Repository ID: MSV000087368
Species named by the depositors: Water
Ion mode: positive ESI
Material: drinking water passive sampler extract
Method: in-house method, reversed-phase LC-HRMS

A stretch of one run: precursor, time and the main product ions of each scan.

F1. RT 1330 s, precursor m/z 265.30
peak 105.0663 760
peak 105.0692 949
peak 107.0833 482
peak 107.0862 494
peak 117.0669 468
peak 119.0836 812
peak 123.0768 560
peak 123.0799 520
peak 129.0664 462
peak 129.0696 516
peak 131.0822 521
peak 131.0854 673
peak 133.0991 638
peak 143.0834 999
peak 143.0868 558
peak 145.0989 757
peak 145.1023 625
peak 155.0853 463
peak 157.0988 907
peak 159.1112 645
peak 159.1147 738
peak 169.0968 523
peak 169.1004 517
peak 171.1164 758
peak 173.0944 561
peak 173.1277 582
peak 183.1152 563
peak 187.1073 486

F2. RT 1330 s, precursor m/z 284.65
peak 91.0522 458
peak 105.0692 865
peak 107.0819 646
peak 107.0862 569
peak 119.0836 999
peak 121.0959 585
peak 121.0990 478
peak 123.0799 556
peak 131.0790 481
peak 131.0854 642
peak 133.0618 483
peak 133.0991 751
peak 143.0817 544
peak 143.0868 590
peak 145.1006 855
peak 157.0971 564
peak 157.1041 774
peak 159.0776 539
peak 159.1112 461
peak 159.1147 769
peak 161.0918 493
peak 161.0954 523
peak 171.1146 760
peak 173.0907 566
peak 175.1080 486
peak 181.1033 464
peak 183.1152 457
peak 185.0944 447

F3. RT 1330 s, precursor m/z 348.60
peak 105.0677 566
peak 107.0804 463
peak 107.0848 688
peak 119.0852 999
peak 121.0635 460
peak 121.0975 456
peak 133.0991 592
peak 135.0759 509
peak 135.0808 636
peak 143.0817 545
peak 143.0851 508
peak 145.0989 461
peak 149.0951 479
peak 157.0971 656
peak 159.1147 498
peak 159.1183 475
peak 171.1146 479
peak 171.1182 473
peak 173.0944 552
peak 173.1314 469
peak 175.1098 576
peak 183.1172 481
peak 187.1092 518
peak 187.1130 673
peak 195.1145 536
peak 199.1117 462
peak 331.1904 515
peak 345.1618 521

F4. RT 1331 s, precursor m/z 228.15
peak 69.0304 110
peak 76.0899 57
peak 79.0049 98
peak 101.0869 230
peak 103.9998 117
peak 105.0073 87
peak 105.9965 32
peak 107.0019 27
peak 137.0623 163
peak 139.0599 43
peak 143.1069 41
peak 147.0280 78
peak 179.0835 999
peak 180.0882 43
peak 181.0824 277
peak 221.1312 544
peak 222.1324 37
peak 223.1295 140

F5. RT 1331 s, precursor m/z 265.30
peak 69.0665 525
peak 105.0677 999
peak 107.0833 645
peak 117.0669 498
peak 117.0699 523
peak 119.0851 954
peak 123.0768 679
peak 128.0619 519
peak 129.0647 513
peak 129.0679 676
peak 131.0854 679
peak 133.0974 795
peak 133.1007 677
peak 142.0775 597
peak 143.0834 876
peak 145.0972 791
peak 145.1022 656
peak 155.0835 518
peak 155.0869 614
peak 157.0970 571
peak 157.1005 886
peak 159.1147 787
peak 161.0936 500
peak 165.0682 500
peak 171.1163 554
peak 183.1133 534
peak 187.1072 563
peak 187.1130 590

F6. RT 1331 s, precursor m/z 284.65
peak 105.0677 979
peak 107.0847 706
peak 109.0638 669
peak 109.1019 623
peak 117.0669 567
peak 119.0821 812
peak 119.0882 595
peak 121.1005 614
peak 123.0814 598
peak 129.0695 804
peak 131.0838 853
peak 131.0870 673
peak 133.0990 713
peak 135.0791 686
peak 143.0834 829
peak 145.0955 686
peak 145.1006 738
peak 147.1131 719
peak 149.0950 614
peak 157.1005 912
peak 161.0936 999
peak 171.1127 610
peak 171.1163 599
peak 173.0962 609
peak 173.1313 602
peak 175.1116 605
peak 183.1171 619
peak 187.1072 618

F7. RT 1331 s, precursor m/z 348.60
peak 107.0818 780
peak 119.0821 999
peak 119.0851 865
peak 121.0634 651
peak 121.1005 695
peak 133.0974 921
peak 133.1007 810
peak 133.1039 596
peak 135.0791 682
peak 143.0850 860
peak 145.1006 784
peak 147.0808 619
peak 149.0933 617
peak 149.0967 655
peak 163.1098 634
peak 169.0985 728
peak 171.1127 830
peak 173.0944 851
peak 185.0963 614
peak 187.1091 628
peak 197.1316 672
peak 199.1097 730
peak 211.1077 779
peak 225.1240 629
peak 295.1632 654
peak 329.1750 601
peak 331.1877 708
peak 343.1849 620

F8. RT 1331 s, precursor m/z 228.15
peak 69.0304 112
peak 76.0899 66
peak 79.0049 98
peak 81.0015 23
peak 101.0855 230
peak 103.9998 102
peak 105.0058 85
peak 105.9965 34
peak 107.0034 28
peak 119.0821 20
peak 119.0851 25
peak 137.0623 157
peak 139.0599 43
peak 143.1069 33
peak 147.0280 77
peak 149.0264 24
peak 179.0835 999
peak 180.0844 39
peak 180.0882 41
peak 181.0824 267
peak 221.1312 519
peak 222.1324 34
peak 222.1366 34
peak 223.1295 123

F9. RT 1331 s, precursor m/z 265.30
peak 93.0700 560
peak 105.0691 775
peak 107.0847 557
peak 117.0669 448
peak 119.0836 994
peak 119.0882 597
peak 121.1021 580
peak 123.0799 485
peak 129.0663 639
peak 129.0695 628
peak 131.0838 667
peak 131.0870 711
peak 133.0990 749
peak 133.1023 445
peak 143.0834 832
peak 145.1006 913
peak 155.0835 562
peak 157.0970 999
peak 159.0810 461
peak 159.1147 727
peak 159.1182 576
peak 161.0954 493
peak 169.1004 802
peak 171.1182 517
peak 173.0944 521
peak 185.1306 615
peak 187.1110 477
peak 201.0916 577

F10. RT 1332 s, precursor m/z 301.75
peak 105.0677 533
peak 107.0818 397
peak 108.0807 346
peak 109.0623 570
peak 119.0836 531
peak 121.0619 365
peak 121.0974 480
peak 131.0806 370
peak 143.0850 447
peak 143.0884 376
peak 145.0972 522
peak 147.0808 340
peak 152.1048 983
peak 152.1100 473
peak 157.0970 435
peak 159.1147 539
peak 159.1182 352
peak 161.0918 521
peak 169.1004 370
peak 171.1127 426
peak 171.1163 474
peak 173.0962 377
peak 179.1155 491
peak 185.0982 346
peak 213.1155 348
peak 215.1411 340
peak 299.1491 999
peak 299.1588 628

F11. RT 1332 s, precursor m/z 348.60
peak 93.0686 657
peak 95.0853 722
peak 107.0833 714
peak 107.0862 836
peak 109.0623 764
peak 119.0821 785
peak 119.0851 999
peak 121.1005 889
peak 123.0799 911
peak 133.0974 742
peak 133.1007 728
peak 135.0775 728
peak 143.0817 916
peak 145.1006 775
peak 149.0933 821
peak 157.0952 784
peak 157.0988 822
peak 159.1129 799
peak 161.0936 863
peak 171.1182 808
peak 173.0944 774
peak 175.1098 728
peak 187.1091 684
peak 199.1116 714
peak 199.1156 690
peak 215.1040 702
peak 223.1483 831
peak 329.1775 642

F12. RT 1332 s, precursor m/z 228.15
peak 69.0304 104
peak 76.0899 68
peak 79.0050 93
peak 81.0002 25
peak 91.0522 33
peak 101.0855 226
peak 103.9998 87
peak 105.0059 86
peak 105.9965 31
peak 107.0020 26
peak 119.0821 31
peak 119.0852 34
peak 129.0664 28
peak 131.0838 26
peak 137.0623 152
peak 139.0599 43
peak 143.1069 38
peak 145.0989 25
peak 147.0264 62
peak 179.0836 999
peak 180.0845 37
peak 180.0882 47
peak 181.0806 236
peak 199.0602 26
peak 214.0820 28
peak 221.1313 469
peak 222.1324 34
peak 223.1274 119

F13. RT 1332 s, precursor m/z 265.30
peak 69.0677 582
peak 105.0692 999
peak 107.0833 643
peak 119.0836 922
peak 121.0990 531
peak 123.0768 464
peak 129.0680 801
peak 131.0854 579
peak 133.0991 673
peak 141.0687 481
peak 142.0742 764
peak 142.0776 549
peak 143.0834 754
peak 143.0868 551
peak 145.0989 769
peak 147.0808 473
peak 155.0853 559
peak 157.0935 537
peak 157.0988 789
peak 159.0775 648
peak 159.1147 636
peak 169.0986 569
peak 171.1127 779
peak 171.1182 603
peak 173.0963 466
peak 179.0836 470
peak 199.1058 463
peak 201.1215 465

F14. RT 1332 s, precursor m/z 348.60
peak 105.0677 884
peak 107.0833 869
peak 119.0882 736
peak 121.1006 808
peak 123.0799 903
peak 131.0822 613
peak 135.0775 778
peak 135.0808 709
peak 145.0989 996
peak 145.1023 734
peak 157.0988 999
peak 159.0793 649
peak 159.1147 727
peak 161.0936 532
peak 171.1145 701
peak 173.0944 733
peak 175.1061 548
peak 175.1098 523
peak 183.1152 614
peak 185.0963 633
peak 189.0885 554
peak 195.1145 577
peak 201.1275 611
peak 209.1318 690
peak 213.1259 782
peak 227.1339 556
peak 256.2626 597
peak 267.1429 562

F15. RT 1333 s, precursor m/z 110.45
peak 51.0205 69
peak 51.0236 75
peak 53.0366 66
peak 53.9371 55
peak 55.0522 70
peak 55.0543 65
peak 55.9327 994
peak 56.9410 182
peak 57.9337 668
peak 58.0641 900
peak 59.0719 291
peak 59.9296 218
peak 60.9840 50
peak 62.9277 216
peak 64.9268 59
peak 65.0377 77
peak 67.9325 58
peak 71.9272 199
peak 72.9368 527
peak 77.0370 166
peak 79.0536 79
peak 79.9399 59
peak 80.0466 97
peak 81.9367 999
peak 91.0536 118
peak 98.9584 62
peak 99.9469 53
peak 105.0677 57

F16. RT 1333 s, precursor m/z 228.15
peak 69.0304 121
peak 69.0327 54
peak 76.0912 73
peak 79.0037 88
peak 91.0522 60
peak 101.0855 235
peak 103.9984 110
peak 104.0013 99
peak 105.0059 100
peak 105.9965 40
peak 119.0836 78
peak 131.0838 49
peak 137.0623 163
peak 137.0656 105
peak 139.0583 49
peak 143.1069 40
peak 145.0989 44
peak 147.0280 70
peak 157.0988 41
peak 174.0525 57
peak 179.0836 999
peak 180.0882 49
peak 181.0806 247
peak 199.0602 52
peak 214.0840 65
peak 221.1313 497
peak 222.1324 40
peak 223.1274 154

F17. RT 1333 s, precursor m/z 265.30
peak 81.0685 693
peak 105.0677 987
peak 105.0706 865
peak 107.0833 643
peak 119.0836 920
peak 123.0768 651
peak 129.0680 616
peak 131.0822 589
peak 133.1007 540
peak 135.0808 479
peak 141.0670 520
peak 143.0800 794
peak 143.0834 793
peak 143.0868 484
peak 145.0972 999
peak 145.1023 613
peak 157.0970 591
peak 157.1006 878
peak 159.1112 507
peak 159.1147 691
peak 169.1004 615
peak 171.1145 605
peak 173.0944 774
peak 183.1152 477
peak 185.0944 472
peak 185.1307 499
peak 187.1111 476
peak 197.1297 480

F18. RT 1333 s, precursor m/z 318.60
peak 105.0677 431
peak 107.0833 554
peak 117.0700 405
peak 119.0852 562
peak 121.0990 567
peak 131.0838 458
peak 133.0975 499
peak 142.0776 525
peak 143.0834 708
peak 145.0989 529
peak 157.0970 700
peak 157.1006 749
peak 159.0758 403
peak 159.1147 505
peak 171.1164 543
peak 173.0926 471
peak 183.1095 452
peak 185.0925 460
peak 195.1165 423
peak 211.1078 538
peak 213.1259 473
peak 256.2559 438
peak 256.2603 571
peak 256.2648 404
peak 258.1855 388
peak 313.1722 488
peak 313.1772 547
peak 313.1871 999

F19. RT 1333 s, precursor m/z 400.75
peak 107.0804 614
peak 107.0848 642
peak 109.0623 576
peak 119.0821 707
peak 121.0635 586
peak 121.0990 999
peak 123.0768 623
peak 133.1007 549
peak 135.0775 602
peak 145.0972 602
peak 147.0774 707
peak 149.0916 532
peak 157.0970 548
peak 157.1006 632
peak 161.0936 779
peak 173.0926 694
peak 187.1073 570
peak 201.0897 522
peak 205.1232 553
peak 267.1360 528
peak 281.1468 680
peak 373.2000 616
peak 377.1866 569
peak 377.2029 712
peak 381.2025 558
peak 385.2011 593
peak 387.1737 525
peak 387.1820 528

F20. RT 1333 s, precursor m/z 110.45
peak 51.0215 88
peak 53.0366 58
peak 53.9381 52
peak 55.0532 69
peak 55.9338 999
peak 56.9410 159
peak 57.9337 649
peak 58.0652 702
peak 59.0719 299
peak 59.9296 188
peak 60.9851 53
peak 62.9277 212
peak 64.9257 62
peak 65.0377 88
peak 67.0514 55
peak 67.9337 51
peak 71.9272 175
peak 71.9320 71
peak 72.9357 527
peak 77.0370 142
peak 79.0524 71
peak 80.0453 64
peak 80.0479 108
peak 81.9354 803
peak 91.0522 107
peak 91.0549 101
peak 98.9598 53
peak 105.0677 57

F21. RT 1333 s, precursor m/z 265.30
peak 55.0532 479
peak 81.0685 494
peak 105.0663 634
peak 107.0862 471
peak 117.0684 651
peak 119.0836 918
peak 123.0784 679
peak 129.0680 633
peak 131.0838 506
peak 133.0991 720
peak 135.0791 638
peak 143.0851 751
peak 145.0972 608
peak 145.1006 605
peak 157.0953 515
peak 157.1006 665
peak 159.1130 508
peak 159.1165 529
peak 169.0986 999
peak 171.1146 580
peak 171.1182 552
peak 173.1295 486
peak 183.1134 476
peak 185.1307 475
peak 187.1092 487
peak 197.0943 617
peak 199.1097 504
peak 199.1137 546

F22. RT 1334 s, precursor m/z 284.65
peak 95.0839 447
peak 105.0677 992
peak 107.0833 569
peak 119.0821 900
peak 119.0852 772
peak 121.0990 566
peak 129.0680 471
peak 131.0822 414
peak 133.0991 494
peak 143.0834 582
peak 145.1006 564
peak 145.1040 490
peak 147.1149 566
peak 155.0835 520
peak 157.0953 486
peak 157.0988 999
peak 159.0776 445
peak 159.1165 740
peak 161.0936 475
peak 169.1004 422
peak 171.1127 444
peak 173.0926 595
peak 173.0963 426
peak 187.1111 631
peak 197.1278 498
peak 199.1117 443
peak 215.1062 450
peak 242.2472 543

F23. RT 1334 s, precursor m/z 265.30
peak 95.0839 478
peak 105.0663 868
peak 107.0819 745
peak 107.0848 719
peak 109.0609 456
peak 117.0684 469
peak 119.0836 999
peak 121.1006 581
peak 123.0799 691
peak 128.0604 623
peak 129.0680 659
peak 131.0838 703
peak 133.0991 495
peak 142.0743 486
peak 143.0834 757
peak 145.0955 562
peak 145.1006 741
peak 147.0808 491
peak 155.0835 546
peak 157.0953 602
peak 157.0988 830
peak 159.1165 802
peak 169.0968 564
peak 169.1004 480
peak 171.1146 537
peak 173.0944 510
peak 173.1295 530
peak 187.1092 458

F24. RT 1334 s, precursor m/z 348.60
peak 105.0663 660
peak 107.0833 999
peak 107.0862 715
peak 109.1019 555
peak 119.0836 788
peak 121.0959 533
peak 121.1006 625
peak 123.0784 731
peak 123.0815 722
peak 133.0975 555
peak 135.0759 536
peak 135.0791 611
peak 135.0824 581
peak 143.0834 797
peak 145.0989 762
peak 147.1132 580
peak 151.0747 543
peak 157.0971 730
peak 157.1006 624
peak 159.1147 701
peak 161.0936 695
peak 169.0968 533
peak 171.1146 580
peak 173.1332 577
peak 183.1152 554
peak 185.1307 598
peak 187.1092 661
peak 197.1278 549

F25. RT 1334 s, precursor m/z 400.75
peak 107.0848 732
peak 109.0638 892
peak 119.0821 878
peak 121.0975 999
peak 123.0784 774
peak 123.0815 712
peak 133.0991 992
peak 145.0989 693
peak 147.1149 824
peak 149.0933 682
peak 149.0968 862
peak 159.0776 699
peak 159.1130 735
peak 169.0968 682
peak 171.1182 767
peak 175.1061 689
peak 187.1073 749
peak 191.1035 725
peak 197.0962 714
peak 201.0897 909
peak 255.1312 928
peak 373.1946 919
peak 373.2000 905
peak 381.2080 697
peak 387.1738 706
peak 391.1785 699
peak 397.1935 726
peak 399.1825 716

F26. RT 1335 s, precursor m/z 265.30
peak 81.0685 461
peak 93.0687 494
peak 95.0812 479
peak 105.0648 456
peak 105.0692 761
peak 107.0833 566
peak 109.0623 526
peak 117.0700 515
peak 119.0821 983
peak 123.0768 511
peak 131.0806 830
peak 131.0854 686
peak 133.0975 553
peak 133.1007 421
peak 143.0817 694
peak 143.0851 599
peak 145.0938 440
peak 145.0989 658
peak 147.1166 479
peak 157.0970 716
peak 157.1006 999
peak 157.1041 471
peak 159.1130 610
peak 169.0986 511
peak 171.1127 617
peak 171.1182 671
peak 173.0944 451
peak 183.1152 508

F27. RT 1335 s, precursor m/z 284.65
peak 81.0697 534
peak 105.0677 645
peak 105.0706 897
peak 107.0833 620
peak 119.0821 723
peak 119.0852 763
peak 123.0768 589
peak 131.0806 526
peak 131.0838 656
peak 131.0886 532
peak 133.1023 592
peak 135.0775 579
peak 143.0817 568
peak 143.0851 789
peak 145.0989 546
peak 155.0835 600
peak 157.0970 666
peak 157.1006 783
peak 159.1165 560
peak 161.0990 541
peak 169.1004 573
peak 171.1145 733
peak 183.1152 667
peak 185.1269 608
peak 187.1092 561
peak 195.1125 595
peak 242.2428 999
peak 242.2472 781

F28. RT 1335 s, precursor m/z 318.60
peak 105.0677 432
peak 107.0833 344
peak 119.0867 396
peak 121.0975 369
peak 121.1021 452
peak 131.0838 394
peak 133.0991 384
peak 143.0834 388
peak 145.0989 435
peak 147.0808 399
peak 157.0970 548
peak 157.1006 628
peak 159.0775 999
peak 159.0846 598
peak 159.1112 351
peak 159.1147 464
peak 171.1145 446
peak 181.0995 350
peak 183.1114 337
peak 185.0925 526
peak 185.0963 381
peak 201.1235 348
peak 211.1057 415
peak 229.1207 368
peak 313.1672 699
peak 313.1747 717
peak 313.1822 908
peak 313.1946 511

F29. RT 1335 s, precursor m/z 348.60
peak 95.0826 601
peak 105.0692 635
peak 107.0848 609
peak 109.0990 698
peak 119.0821 842
peak 119.0852 999
peak 121.0975 768
peak 131.0854 628
peak 133.0975 648
peak 135.0808 774
peak 143.0851 692
peak 145.0989 711
peak 149.0916 685
peak 149.0950 703
peak 157.0953 645
peak 157.1041 632
peak 161.0954 680
peak 171.1127 872
peak 171.1164 699
peak 173.0907 676
peak 173.1332 615
peak 183.1171 802
peak 187.1111 633
peak 197.1277 619
peak 197.1317 639
peak 199.1097 606
peak 211.1118 612
peak 225.1241 601

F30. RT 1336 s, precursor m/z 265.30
peak 91.0509 551
peak 93.0700 447
peak 105.0677 882
peak 107.0848 518
peak 119.0790 481
peak 119.0836 999
peak 123.0799 505
peak 129.0664 606
peak 131.0838 650
peak 131.0870 517
peak 133.1007 623
peak 142.0759 458
peak 143.0834 688
peak 145.0989 671
peak 145.1040 613
peak 155.0835 560
peak 157.0935 448
peak 157.0988 985
peak 157.1023 619
peak 159.0775 529
peak 159.0829 461
peak 159.1147 603
peak 161.0918 499
peak 169.1022 545
peak 171.1109 659
peak 171.1145 718
peak 173.0944 466
peak 183.1095 522
